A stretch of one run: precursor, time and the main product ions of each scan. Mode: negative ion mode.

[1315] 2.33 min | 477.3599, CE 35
peaks = {96.9596: 90, 98.9552: 90, 111.0446: 55, 187.1933: 33, 242.0568: 57, 261.2829: 31, 274.2747: 27, 282.7531: 28, 433.3334: 35, 435.3461: 100, 443.1603: 79}

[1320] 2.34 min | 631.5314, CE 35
peaks = {81.0129: 5, 85.0470: 4, 158.9751: 6, 253.2529: 10, 299.2578: 100, 316.1125: 5, 319.7374: 5, 608.7238: 6}

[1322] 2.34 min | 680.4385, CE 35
peaks = {96.9594: 5, 112.0003: 1, 129.1332: 1, 149.1320: 1, 150.0986: 1, 163.1066: 1, 173.0514: 1, 183.8313: 1, 188.1015: 1, 221.7545: 1, 288.3572: 1, 291.0918: 1, 327.1830: 1, 512.3649: 1, 561.6804: 1, 635.4175: 6, 680.4392: 100}

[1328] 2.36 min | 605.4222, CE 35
peaks = {95.0171: 5, 100.9330: 16, 112.9289: 5, 112.9855: 7, 115.9202: 8, 158.9748: 13, 184.0922: 11, 230.1710: 5, 247.2047: 6, 273.1846: 6, 279.2316: 12, 291.1954: 42, 293.2122: 7, 307.1725: 58, 324.1735: 6, 325.1829: 100, 326.1908: 7, 338.8958: 5, 374.3755: 5, 414.3490: 6, 605.4247: 89}

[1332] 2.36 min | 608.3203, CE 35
peaks = {112.9849: 100, 137.1629: 80, 213.2294: 73, 229.7859: 77, 295.2292: 93, 516.0091: 68}

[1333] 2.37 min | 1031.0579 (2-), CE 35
peaks = {157.0605: 13, 173.3388: 11, 173.4052: 90, 201.2292: 13, 297.2310: 13, 351.4866: 13, 465.0314: 14, 593.2792: 24, 684.3249: 44, 713.8473: 17, 714.3373: 85, 736.3479: 23, 802.9894: 16, 824.8848: 42, 845.4838: 36, 875.0027: 20, 875.4962: 100, 897.5093: 31, 929.3184: 16, 986.0438: 41, 998.4861: 13, 1008.0540: 16, 1289.9845: 15, 1699.8295: 16}

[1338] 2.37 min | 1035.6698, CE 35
peaks = {104.0102: 55, 119.0385: 54, 124.1562: 70, 254.8464: 76, 260.7682: 70, 381.9813: 77, 470.5138: 100, 562.6946: 94, 726.5431: 95, 864.7358: 82}

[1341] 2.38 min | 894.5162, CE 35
peaks = {95.1128: 17, 110.0048: 21, 110.0366: 17, 112.0004: 18, 156.0935: 22, 233.7978: 32, 276.9296: 29, 387.8494: 36, 391.2822: 28, 395.9245: 32, 404.4990: 37, 547.3882: 33, 876.5070: 100}

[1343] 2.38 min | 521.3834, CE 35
peaks = {81.0869: 25, 84.9805: 25, 95.1015: 28, 107.0979: 27, 112.9850: 100, 142.8869: 26, 170.8649: 24, 180.9115: 35, 227.2004: 26, 248.8990: 84, 248.9590: 43, 288.7619: 27, 289.0569: 27, 303.8502: 32, 316.9480: 37, 319.2807: 25, 398.9612: 27, 469.9817: 28, 475.3412: 45, 521.3770: 64}

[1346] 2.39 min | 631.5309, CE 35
peaks = {79.0098: 11, 122.9020: 12, 151.1168: 11, 195.9341: 12, 223.8073: 14, 254.9730: 10, 280.1596: 11, 299.2574: 100, 434.3180: 11}

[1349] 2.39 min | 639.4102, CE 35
peaks = {173.0925: 11, 192.9250: 10, 206.8641: 11, 265.1977: 24, 293.2112: 35, 295.2273: 11, 309.1880: 68, 311.2033: 61, 313.1990: 12, 313.2194: 23, 325.1823: 29, 327.1986: 47, 329.2138: 31, 350.2795: 16, 368.2899: 17, 442.7332: 10, 480.8083: 13, 492.9800: 12, 593.4271: 68, 639.4069: 100}

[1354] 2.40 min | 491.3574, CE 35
peaks = {112.1003: 7, 158.9744: 10, 167.0180: 7, 208.9752: 8, 225.0066: 100, 229.0161: 11, 243.0166: 9, 268.2513: 6, 303.6819: 6, 327.2721: 11, 349.3121: 8, 398.4602: 7, 398.9231: 7, 443.1187: 7, 447.3483: 19}

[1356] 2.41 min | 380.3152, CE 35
peaks = {89.8929: 21, 105.8749: 22, 116.0529: 20, 116.0709: 35, 124.9918: 22, 157.8282: 20, 174.9549: 29, 268.9536: 24, 317.1711: 22, 336.3518: 23, 356.7744: 21, 380.3180: 100}

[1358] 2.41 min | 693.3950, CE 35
peaks = {81.3670: 8, 117.4476: 9, 123.6014: 9, 127.6217: 9, 173.3989: 19, 173.4082: 100, 187.0958: 10, 262.3369: 9, 360.1187: 9, 539.7972: 9}

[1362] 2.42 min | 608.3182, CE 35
peaks = {98.8721: 50, 112.9851: 100, 121.0974: 46, 130.1662: 62, 133.9518: 47, 229.2459: 50, 254.9026: 47, 257.0230: 49, 591.4617: 56}

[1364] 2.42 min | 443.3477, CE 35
peaks = {66.0891: 48, 102.9563: 67, 104.0424: 50, 110.9751: 100, 219.0670: 48, 223.1994: 49, 355.9248: 50, 399.2539: 75, 427.3210: 54}

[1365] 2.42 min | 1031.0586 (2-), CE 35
peaks = {173.4083: 100, 340.3348: 17, 399.0129: 15, 522.2692: 15, 542.4343: 17, 593.2769: 41, 594.2863: 24, 624.3013: 17, 654.3079: 16, 681.0685: 17, 684.3184: 16, 714.3372: 86, 714.8405: 23, 751.1113: 17, 824.8823: 31, 825.3852: 22, 845.4837: 45, 875.4996: 61, 875.9993: 85, 897.5052: 29, 898.0101: 46, 986.0465: 51, 986.5487: 31, 1008.0536: 24, 1060.4025: 18, 1218.9729: 16}

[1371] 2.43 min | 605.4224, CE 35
peaks = {89.0512: 19, 200.9827: 17, 214.8956: 19, 220.8302: 18, 281.3366: 19, 291.1950: 20, 293.2106: 48, 295.2265: 47, 309.2056: 27, 311.2207: 25, 326.1900: 86, 327.1984: 100, 329.2754: 19, 521.8167: 19, 538.7128: 19, 589.4315: 23, 595.6984: 18}

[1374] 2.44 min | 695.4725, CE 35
peaks = {96.9594: 14, 125.0967: 16, 126.9364: 13, 138.9102: 13, 146.8607: 13, 149.8815: 14, 188.8970: 14, 197.1204: 15, 301.3313: 12, 695.4655: 100}

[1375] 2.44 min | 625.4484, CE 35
peaks = {89.9259: 5, 100.9332: 12, 105.0249: 5, 105.9988: 6, 114.1096: 6, 115.9199: 8, 116.9764: 6, 125.8496: 6, 221.1537: 8, 236.1044: 7, 253.9886: 6, 281.1740: 6, 292.7783: 5, 293.1744: 7, 295.2263: 11, 308.7872: 6, 309.1886: 13, 315.0609: 10, 317.8344: 6, 326.1910: 24, 348.7557: 6, 447.1582: 14, 579.2541: 7, 625.4485: 100}

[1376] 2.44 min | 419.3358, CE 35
peaks = {70.0389: 64, 111.8490: 66, 134.9527: 69, 153.8469: 69, 215.2609: 75, 272.1646: 71, 297.6996: 74, 358.8643: 72, 373.3305: 100}

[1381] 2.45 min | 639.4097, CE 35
peaks = {77.0105: 15, 118.0053: 17, 229.1804: 15, 261.1828: 14, 265.1981: 60, 267.2145: 19, 271.0761: 13, 277.2157: 27, 279.2328: 16, 282.1107: 15, 293.2097: 22, 295.2260: 25, 307.1718: 17, 309.1882: 74, 311.2034: 59, 325.1823: 30, 327.1983: 86, 329.2143: 32, 350.2805: 18, 427.9723: 14, 593.4253: 44, 634.9870: 14, 639.4092: 100}

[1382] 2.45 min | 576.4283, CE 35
peaks = {96.9594: 15, 242.7286: 1, 558.4553: 1, 576.4274: 100}

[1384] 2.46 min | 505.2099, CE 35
peaks = {98.9811: 5, 225.1848: 42, 302.2271: 6, 325.2527: 14, 348.3517: 6, 373.8064: 6, 441.1936: 100, 449.2846: 7, 459.3099: 19, 459.3434: 6}

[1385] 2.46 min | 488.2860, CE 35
peaks = {82.9212: 27, 144.0943: 27, 280.1385: 34, 303.2323: 100, 488.2859: 84}

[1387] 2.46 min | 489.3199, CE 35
peaks = {97.1244: 13, 103.0801: 14, 179.0341: 47, 191.8501: 14, 193.0500: 19, 196.9726: 25, 324.7227: 17, 329.0748: 15, 337.2310: 15, 382.7320: 16, 453.3000: 21, 489.3195: 100}

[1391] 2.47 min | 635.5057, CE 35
peaks = {84.9595: 8, 108.8552: 7, 152.0962: 8, 158.9748: 9, 180.9297: 8, 238.8338: 9, 275.8955: 8, 301.7786: 8, 303.2315: 100, 409.1863: 8, 610.0865: 9, 624.8273: 8}

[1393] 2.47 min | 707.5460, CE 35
peaks = {91.8823: 29, 94.0475: 32, 111.1047: 25, 244.1328: 28, 266.2949: 32, 303.2331: 100, 556.8898: 30}

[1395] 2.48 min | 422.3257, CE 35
peaks = {79.0613: 31, 180.1512: 28, 193.0430: 28, 224.1424: 29, 225.9984: 35, 242.0922: 33, 244.0090: 100, 358.2831: 34, 376.1056: 56}

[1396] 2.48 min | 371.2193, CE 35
peaks = {209.9869: 55, 220.0444: 61, 299.7257: 55, 325.2740: 100}

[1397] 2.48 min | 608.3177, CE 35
peaks = {93.9687: 84, 135.0041: 68, 162.1378: 70, 185.8396: 100, 221.9398: 70, 251.0731: 71, 279.2304: 75, 297.2395: 87, 315.7408: 89, 356.4263: 84, 411.4208: 86, 592.1461: 100}

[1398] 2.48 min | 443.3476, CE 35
peaks = {102.9563: 69, 110.9751: 100, 206.8956: 41, 247.9763: 40, 272.0966: 44, 376.9879: 42, 386.7020: 44, 443.3492: 47}

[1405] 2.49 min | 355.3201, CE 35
peaks = {63.1464: 1, 69.0695: 2, 74.3599: 1, 130.7040: 1, 140.9774: 2, 147.2800: 2, 147.2894: 2, 147.2989: 2, 147.3080: 6, 147.3185: 4, 147.3283: 3, 147.3378: 2, 173.4024: 7, 173.4118: 4, 180.3980: 2, 355.3202: 100}

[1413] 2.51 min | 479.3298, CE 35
peaks = {78.9586: 9, 87.0083: 10, 104.9225: 6, 146.9376: 5, 154.1263: 5, 176.9742: 6, 199.1696: 17, 281.2483: 6, 282.2502: 12, 330.2418: 6, 333.6522: 5, 365.3416: 5, 395.7871: 6, 479.3285: 100}

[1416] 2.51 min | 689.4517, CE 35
peaks = {93.0967: 40, 139.0521: 40, 243.7367: 44, 259.7805: 37, 263.8185: 39, 296.2111: 41, 299.8534: 45, 303.7934: 43, 313.2189: 57, 382.7024: 40, 553.3396: 75, 583.4269: 100, 629.5698: 50}

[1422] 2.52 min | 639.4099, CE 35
peaks = {78.9919: 11, 264.3158: 11, 265.1985: 22, 267.2139: 41, 275.1998: 14, 277.2173: 14, 279.2320: 16, 291.1955: 13, 293.2110: 46, 295.2252: 14, 309.1882: 62, 311.2038: 60, 313.2198: 29, 325.1827: 29, 327.1980: 63, 339.1599: 12, 639.4098: 100}

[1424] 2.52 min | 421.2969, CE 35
peaks = {85.0370: 22, 89.0238: 28, 97.1102: 23, 100.1179: 21, 143.1056: 20, 155.1813: 20, 244.0091: 100, 279.1087: 25, 310.2662: 21, 328.8731: 24, 361.2653: 25, 376.1055: 33, 378.2671: 23, 387.0200: 24}

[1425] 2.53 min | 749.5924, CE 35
peaks = {110.0917: 61, 163.1881: 70, 164.1693: 75, 186.1206: 77, 289.0415: 98, 294.9800: 84, 302.8051: 93, 303.2302: 92, 314.7851: 92, 361.1516: 90, 385.6789: 97, 534.1101: 100, 662.6423: 95}

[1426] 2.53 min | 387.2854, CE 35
peaks = {64.0380: 18, 110.8787: 20, 161.8125: 27, 189.1851: 21, 220.9047: 19, 267.2674: 30, 314.3137: 20, 341.3051: 100}

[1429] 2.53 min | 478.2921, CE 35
peaks = {100.1270: 6, 159.0326: 7, 185.9772: 7, 196.0372: 10, 219.8020: 7, 221.1535: 8, 234.2153: 7, 281.2473: 100, 293.1760: 10, 376.8335: 9, 377.4212: 8, 399.0882: 7}

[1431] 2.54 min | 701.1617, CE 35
peaks = {86.0689: 50, 142.8569: 51, 150.9400: 60, 163.8616: 57, 176.0464: 62, 210.1991: 56, 223.0283: 100, 292.3191: 64, 311.2591: 64, 430.0471: 55, 441.9189: 62, 655.4280: 71}

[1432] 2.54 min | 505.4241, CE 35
peaks = {71.0133: 14, 162.0560: 2, 207.1743: 3, 225.1847: 52, 317.0750: 4, 335.0125: 3, 403.0760: 2, 441.1935: 18, 445.1219: 9, 459.3097: 3, 505.4240: 100}

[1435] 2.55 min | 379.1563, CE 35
peaks = {90.0284: 6, 90.1005: 5, 99.9253: 8, 99.9780: 7, 116.9279: 19, 121.0866: 7, 146.9603: 29, 174.9552: 100, 242.9419: 17, 268.3297: 7, 285.1059: 5, 303.7199: 7, 379.1567: 48}

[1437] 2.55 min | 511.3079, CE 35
peaks = {73.8947: 1, 129.1148: 1, 140.8295: 1, 217.0163: 11, 228.0135: 1, 245.0111: 25, 315.0605: 4, 333.0713: 11, 465.1683: 7, 465.3035: 1, 511.3078: 100}

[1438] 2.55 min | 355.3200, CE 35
peaks = {72.9254: 3, 78.9284: 4, 167.0673: 4, 341.3015: 4, 355.3200: 100}

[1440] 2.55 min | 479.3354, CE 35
peaks = {90.9053: 21, 96.0691: 19, 120.9848: 24, 199.1691: 43, 225.1857: 26, 252.0388: 21, 262.8153: 20, 282.2507: 46, 433.3331: 24, 479.3294: 100}

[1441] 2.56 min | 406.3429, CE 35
peaks = {80.9646: 76, 99.8991: 27, 114.8687: 25, 118.9955: 25, 146.1453: 28, 254.0720: 30, 292.7328: 27, 332.2678: 100, 382.1445: 27}

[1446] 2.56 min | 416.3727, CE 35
peaks = {84.0085: 100, 109.9536: 25, 174.2212: 22}

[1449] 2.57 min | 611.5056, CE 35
peaks = {116.8496: 9, 124.9292: 11, 126.0656: 9, 234.0908: 10, 279.2320: 100, 374.9300: 12, 427.9302: 12, 473.9640: 11, 565.3776: 11}

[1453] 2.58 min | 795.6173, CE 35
peaks = {139.9346: 5, 151.0758: 4, 251.1637: 5, 288.8933: 4, 377.7667: 5, 419.3511: 100, 463.3409: 7, 475.1677: 5, 749.5390: 6}

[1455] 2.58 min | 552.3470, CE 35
peaks = {81.9066: 11, 112.9850: 56, 120.1213: 13, 355.1261: 11, 506.2895: 100}

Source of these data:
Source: Homo sapiens
Mass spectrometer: Obitrap ID-X Tribrid
Study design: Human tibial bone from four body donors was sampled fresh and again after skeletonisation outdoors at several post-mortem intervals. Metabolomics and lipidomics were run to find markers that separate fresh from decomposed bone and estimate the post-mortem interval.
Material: tibial bone
Time: 872 days post-mortem
Method: HILIC, negative ESI, metabolomics
Clinical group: deceased body donor
Decomposition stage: Skeletonised
Project: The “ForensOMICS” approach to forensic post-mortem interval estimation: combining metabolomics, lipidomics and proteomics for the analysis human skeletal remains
